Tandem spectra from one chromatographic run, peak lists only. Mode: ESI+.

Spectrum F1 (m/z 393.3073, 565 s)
{"masses": [93.073,97.101,106.079,126.974,130.958,132.997,135.048,141.000,147.011,147.086,149.030,156.984,158.959,159.116,159.998,164.997,172.131,173.096,174.999,185.895,205.115,221.149,222.155,233.143,267.106,281.176,294.151,296.129,303.237,306.323,347.251,349.243,355.182,367.196,391.214,393.308], "heights": [101,96,98,99,91,91,107,96,93,102,123,99,95,90,109,90,101,98,98,102,91,98,126,93,115,129,93,101,115,93,112,241,96,96,104,999]}

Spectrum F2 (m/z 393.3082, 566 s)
{"masses": [81.996,92.059,95.088,121.035,121.107,123.117,134.072,145.114,147.049,148.982,149.028,150.031,151.029,151.177,165.171,173.016,190.100,196.978,211.119,229.904,231.208,234.892,247.137,247.252,255.090,281.179,282.203,296.245,297.107,303.237,345.320,349.238,350.281,391.302,391.363,393.308], "heights": [45,64,39,46,44,37,41,37,38,47,769,124,46,39,45,48,37,42,51,37,39,49,39,39,38,123,39,37,40,39,68,93,42,46,39,999]}

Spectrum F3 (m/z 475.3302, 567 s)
{"masses": [137.011,137.060,138.910,149.138,154.003,162.915,185.007,205.024,213.062,250.174,253.028,277.153,302.982,303.238,308.233,335.226,355.081,361.210,363.181,376.791,379.297,413.358,414.143,414.278,417.312,417.381,421.375,428.373,429.386,431.353,441.327,461.544,473.220,473.310,473.388,475.331], "heights": [83,72,91,91,73,91,75,72,80,91,84,66,80,76,84,79,72,87,94,75,99,69,72,98,75,77,68,68,75,80,68,69,81,150,121,999]}

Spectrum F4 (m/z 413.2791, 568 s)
{"masses": [93.071,114.893,121.103,121.936,135.090,165.120,171.011,172.993,183.047,184.893,188.075,189.022,190.024,193.882,199.795,207.036,219.185,257.085,281.129,288.219,293.195,300.815,301.150,302.154,319.148,327.184,331.332,358.206,384.959,397.708,398.219,410.482,411.176,411.358,411.487,413.277], "heights": [37,31,44,37,35,39,108,50,34,38,31,137,58,33,31,33,35,35,33,37,32,39,556,118,32,31,39,32,31,30,35,219,32,34,157,999]}

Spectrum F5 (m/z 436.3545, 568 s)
{"masses": [53.907,95.088,119.870,122.063,126.969,142.943,149.028,149.053,151.032,151.050,153.104,157.033,173.016,179.005,184.043,184.893,184.983,185.048,185.156,195.005,197.020,197.989,214.261,229.016,266.107,270.329,271.186,275.086,281.169,325.213,350.270,361.445,392.256,393.305,400.289,432.879], "heights": [88,101,88,113,98,88,999,108,89,91,101,95,179,91,96,93,108,89,110,93,86,101,111,113,177,89,120,122,128,108,86,91,103,219,103,89]}

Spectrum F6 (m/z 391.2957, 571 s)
{"masses": [149.030,150.032,389.258,389.347,391.296], "heights": [999,134,57,91,61]}

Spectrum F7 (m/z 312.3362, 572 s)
{"masses": [77.074,80.927,88.078,102.097,108.067,116.109,121.108,125.102,125.986,130.125,131.091,137.101,139.119,145.098,149.030,171.085,182.000,189.081,189.133,208.116,209.113,215.228,228.245,229.761,240.126,254.109,255.079,255.146,255.254,256.266,257.741,267.186,272.154,279.197,310.320,312.337], "heights": [86,103,112,74,86,78,81,96,75,69,75,87,69,89,121,97,78,72,80,77,72,77,77,86,83,75,91,78,78,72,77,77,94,96,71,999]}

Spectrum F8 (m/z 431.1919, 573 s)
{"masses": [120.092,126.925,149.104,159.077,179.882,180.985,184.896,187.161,190.941,191.104,195.125,198.141,198.866,203.074,208.078,213.014,219.839,243.139,251.057,301.977,312.820,321.158,329.144,341.252,351.082,353.268,358.771,371.265,391.295,411.459,415.160,416.163,417.196,428.306,429.348,431.193], "heights": [20,20,20,24,23,43,20,29,20,23,40,23,20,21,26,20,26,23,22,20,20,20,21,22,23,24,27,22,25,24,100,25,23,21,32,999]}

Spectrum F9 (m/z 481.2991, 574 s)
{"masses": [108.077,112.085,123.056,125.109,125.993,134.018,148.986,167.099,177.096,177.136,188.024,194.010,199.012,211.100,246.008,252.947,255.244,285.114,295.163,299.069,315.159,332.159,339.166,343.150,355.259,359.321,381.245,425.299,437.379,439.098,461.431,463.445,479.294,479.348,479.359,481.301], "heights": [36,35,54,55,38,60,42,41,37,48,51,37,50,36,37,34,36,40,36,41,39,39,44,47,38,39,46,39,50,46,60,49,41,66,62,999]}

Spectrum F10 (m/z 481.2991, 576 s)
{"masses": [93.075,99.048,113.136,136.074,144.117,145.107,151.114,157.941,167.104,178.058,178.206,184.893,190.998,197.062,219.226,221.011,223.069,228.241,229.160,251.289,255.260,273.128,278.848,311.145,319.855,332.800,337.184,343.234,344.274,356.204,397.463,406.262,431.471,461.431,479.561,481.298], "heights": [71,65,61,53,69,52,52,58,66,85,57,173,59,77,57,54,53,59,62,76,56,57,56,76,62,61,55,63,55,82,55,60,80,58,59,999]}

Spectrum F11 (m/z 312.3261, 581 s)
{"masses": [51.943,97.106,100.069,102.089,103.096,105.033,116.112,116.983,117.069,123.114,124.124,129.152,131.098,136.046,139.079,144.134,145.062,148.087,149.083,158.149,163.155,173.095,197.101,206.881,209.131,213.161,214.230,230.148,257.244,262.151,265.121,269.137,307.987,309.958,310.305,312.327], "heights": [73,57,61,63,48,63,114,48,54,57,62,58,65,63,49,48,68,52,48,55,66,52,48,50,49,53,55,57,61,49,58,50,56,53,88,999]}

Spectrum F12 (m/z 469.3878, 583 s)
{"masses": [62.973,97.107,141.026,155.144,176.993,184.884,195.072,212.243,225.096,253.133,255.081,272.031,279.345,298.137,299.195,301.144,310.229,315.188,325.205,329.243,339.146,349.254,357.242,364.094,382.322,412.291,415.887,427.280,432.335,444.274,466.733,467.162,467.258,467.320,467.542,469.389], "heights": [36,36,47,38,48,42,58,40,40,43,41,36,39,37,40,74,41,43,37,37,51,37,37,41,41,37,44,41,39,37,37,65,53,42,75,999]}

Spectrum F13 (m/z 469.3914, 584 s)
{"masses": [132.045,143.002,153.005,162.912,162.997,173.002,176.149,189.035,191.008,191.112,198.103,198.968,203.018,204.016,204.971,225.118,233.054,239.108,241.036,260.114,271.246,276.027,282.048,288.163,299.217,314.978,327.185,331.188,343.193,404.460,455.352,458.202,467.312,467.374,467.534,469.388], "heights": [46,53,62,48,47,54,54,58,48,52,61,56,73,46,79,48,52,48,53,48,47,46,48,46,53,56,48,59,59,51,48,50,47,67,111,999]}

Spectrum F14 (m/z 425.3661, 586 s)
{"masses": [128.987,133.056,140.999,141.022,143.000,149.063,151.011,153.033,156.980,157.048,161.021,161.139,172.995,174.991,175.960,176.992,183.030,184.894,185.014,202.114,217.123,233.125,253.087,256.881,266.093,284.223,301.161,314.145,323.157,328.133,367.172,380.198,383.414,422.982,423.240,425.364], "heights": [99,134,86,80,78,86,79,108,78,139,76,103,99,111,75,78,79,141,112,92,83,89,80,101,99,82,86,102,79,83,93,91,96,91,78,999]}

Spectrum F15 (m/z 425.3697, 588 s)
{"masses": [95.052,98.963,111.116,121.104,131.005,132.996,135.118,143.001,145.024,147.124,153.034,170.999,173.013,174.994,184.136,184.894,191.004,192.110,195.993,200.034,201.025,207.073,221.002,239.144,259.063,293.066,309.282,311.215,313.270,320.335,344.258,377.278,377.391,381.174,423.344,425.369], "heights": [132,118,116,125,112,123,136,109,121,129,134,109,156,202,96,97,99,103,112,99,96,97,99,110,103,155,99,107,99,121,105,103,144,101,169,999]}

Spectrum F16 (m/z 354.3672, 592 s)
{"masses": [88.074,100.077,102.091,116.104,142.156,144.135,158.150,284.290,285.294,354.367], "heights": [19,17,22,37,19,24,18,412,73,999]}

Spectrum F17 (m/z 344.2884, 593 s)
{"masses": [105.037,121.067,123.852,148.112,154.132,165.128,173.131,177.119,180.995,199.106,201.176,215.179,231.156,244.167,245.170,254.071,254.185,258.187,262.227,272.198,272.754,273.201,293.055,297.153,297.184,310.313,313.009,314.249,315.248,328.259,329.266,330.284,331.194,331.292,336.949,344.289], "heights": [25,21,18,18,18,21,18,19,25,22,20,18,22,21,19,19,22,18,24,24,21,19,18,34,21,19,25,36,22,122,92,21,18,20,19,999]}

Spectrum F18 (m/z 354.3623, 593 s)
{"masses": [102.087,158.150,284.286,285.291,354.362], "heights": [30,57,562,116,999]}

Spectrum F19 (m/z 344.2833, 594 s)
{"masses": [92.928,95.007,109.097,134.954,165.123,179.903,180.121,181.961,204.133,210.172,213.166,223.100,230.149,232.166,233.190,238.266,244.159,272.185,273.219,282.875,283.089,285.280,287.153,302.045,312.786,314.229,316.244,321.024,326.277,328.250,329.257,329.289,330.268,332.072,342.311,344.284], "heights": [35,27,25,24,34,24,32,40,28,28,22,31,31,27,31,28,27,32,33,29,24,23,23,30,30,26,24,34,25,110,44,27,46,31,34,999]}

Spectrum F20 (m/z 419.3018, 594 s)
{"masses": [115.960,146.977,149.019,150.023,151.107,156.095,167.111,172.998,194.034,202.104,219.018,227.018,238.103,239.762,273.085,292.153,308.878,315.086,321.152,331.243,338.124,359.189,365.211,373.336,374.116,374.159,375.233,376.243,381.313,402.403,417.192,417.229,417.269,417.311,417.358,419.299], "heights": [95,110,999,153,96,115,113,108,86,108,91,95,105,84,84,110,108,86,134,113,98,93,113,129,103,84,127,134,107,98,179,162,88,86,165,189]}

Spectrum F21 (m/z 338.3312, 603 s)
{"masses": [83.082,93.066,95.084,98.059,108.047,114.089,119.048,125.092,128.103,136.121,142.118,156.135,170.147,171.155,177.066,178.076,180.097,180.995,187.105,188.047,196.083,200.134,203.061,203.098,210.178,263.168,270.270,271.195,283.179,284.276,287.143,298.303,307.319,315.181,336.248,338.331], "heights": [87,76,78,113,126,89,75,75,90,85,65,86,71,83,68,106,72,58,63,76,71,72,66,85,89,61,73,86,80,62,61,66,65,68,75,999]}

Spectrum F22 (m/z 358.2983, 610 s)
{"masses": [81.066,90.083,97.101,121.094,144.087,149.095,158.098,165.120,173.888,174.171,187.165,219.168,232.162,233.099,237.134,258.199,263.222,269.117,269.187,279.969,283.175,288.218,290.104,299.239,311.184,311.216,314.253,317.124,326.153,327.246,327.815,329.249,341.153,342.266,343.278,358.298], "heights": [37,53,47,47,46,61,39,36,44,38,35,36,35,36,42,35,67,35,36,35,38,38,43,40,36,35,43,42,37,43,46,37,36,90,55,999]}

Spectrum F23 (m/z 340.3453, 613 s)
{"masses": [82.942,88.073,90.972,95.084,102.089,105.031,110.092,116.101,142.113,144.132,149.131,150.140,159.079,159.158,161.132,171.136,177.010,181.096,184.971,194.205,198.178,201.113,201.201,209.077,223.230,227.174,228.225,254.155,282.273,299.108,299.146,301.126,304.301,323.814,338.329,340.346], "heights": [86,77,72,67,73,57,61,72,64,63,58,56,59,76,56,65,64,72,81,52,72,65,53,66,58,56,62,54,58,55,87,54,74,72,166,999]}

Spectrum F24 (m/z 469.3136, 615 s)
{"masses": [95.047,101.060,107.043,133.065,138.899,157.057,165.056,165.092,171.032,189.087,200.998,201.068,206.982,211.031,214.253,217.082,227.146,228.115,252.838,269.182,273.113,291.110,301.129,313.144,329.160,330.176,334.045,341.068,345.251,355.258,437.387,451.095,467.200,467.240,467.361,469.313], "heights": [109,90,111,93,91,84,106,128,109,113,135,106,102,95,88,121,109,90,116,109,144,81,93,88,132,83,90,107,84,91,98,91,91,100,181,999]}

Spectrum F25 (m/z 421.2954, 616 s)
{"masses": [82.956,85.061,95.082,119.078,133.104,162.994,167.136,174.990,184.893,188.996,209.078,210.074,223.155,233.220,253.118,254.066,254.116,275.078,284.809,286.052,294.004,307.140,309.175,312.813,327.199,328.772,343.930,352.315,365.142,365.235,366.239,367.234,367.315,383.166,419.258,421.294], "heights": [26,25,36,24,22,24,24,25,23,24,24,26,23,25,26,23,23,26,23,24,25,23,120,23,26,24,22,22,23,288,63,31,23,26,50,999]}

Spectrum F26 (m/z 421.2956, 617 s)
{"masses": [80.900,90.973,102.084,102.969,107.964,128.081,133.094,158.986,165.123,173.008,174.990,179.031,179.177,181.050,189.040,197.110,201.991,221.221,253.116,291.323,297.847,309.173,310.178,311.201,338.843,362.147,365.235,366.241,367.241,377.243,381.192,387.184,398.824,419.193,419.247,421.293], "heights": [28,26,25,26,25,29,26,25,30,24,23,24,24,26,27,28,30,24,31,24,27,216,28,24,28,25,402,85,80,28,29,24,24,43,29,999]}

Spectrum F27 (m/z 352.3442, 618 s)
{"masses": [88.071,106.056,111.110,127.071,133.097,134.995,137.091,156.132,156.883,157.095,157.138,171.073,172.984,181.077,185.006,189.995,199.984,202.248,216.094,216.922,217.068,223.925,229.083,256.253,257.104,270.279,283.101,284.279,305.202,309.136,312.319,313.326,319.148,336.224,338.342,352.345], "heights": [61,48,56,44,43,59,49,51,57,45,45,46,68,42,48,43,58,89,51,51,46,57,45,48,54,45,44,57,57,44,71,49,47,48,57,999]}

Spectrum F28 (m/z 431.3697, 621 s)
{"masses": [93.067,111.135,125.056,141.982,144.048,149.022,157.065,158.962,165.089,179.103,187.970,207.068,208.173,220.999,223.111,229.158,234.110,260.128,290.876,295.081,306.280,315.178,325.249,327.218,345.214,363.101,373.223,373.250,383.309,389.228,397.226,412.306,429.230,429.307,429.458,431.368], "heights": [89,89,73,93,77,83,93,90,100,77,77,79,86,74,84,79,97,82,80,82,73,139,79,347,79,101,76,77,93,91,73,77,156,218,87,999]}

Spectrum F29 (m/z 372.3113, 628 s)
{"masses": [73.027,117.931,139.109,146.087,147.074,162.900,171.026,171.112,172.942,188.815,189.004,190.088,198.858,205.788,224.210,227.163,233.067,241.151,258.197,276.070,279.961,301.152,303.280,313.163,315.180,325.199,325.277,327.148,327.219,329.224,335.101,340.255,356.280,357.286,358.279,372.311], "heights": [51,54,66,46,61,60,52,56,52,51,76,45,56,52,65,48,48,50,51,50,47,49,52,50,80,73,63,58,45,60,52,60,145,59,47,999]}

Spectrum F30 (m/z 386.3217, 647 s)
{"masses": [90.972,105.870,109.055,124.042,130.060,131.829,135.072,155.001,160.108,162.023,167.092,184.014,186.148,189.078,211.065,215.092,218.975,220.106,232.164,234.182,244.157,269.063,274.200,288.133,316.178,318.206,338.840,342.190,354.297,355.274,370.294,371.226,371.298,371.345,384.296,386.321], "heights": [21,24,19,20,19,24,19,20,34,22,20,21,19,18,18,23,20,18,24,19,37,24,22,18,19,22,23,19,19,18,46,23,20,22,21,999]}

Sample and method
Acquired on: maXis
Method: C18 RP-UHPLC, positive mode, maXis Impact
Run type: blank
Dataset: Breast Milk metabolomics - Solvent Screen
Tags: Breast Milk
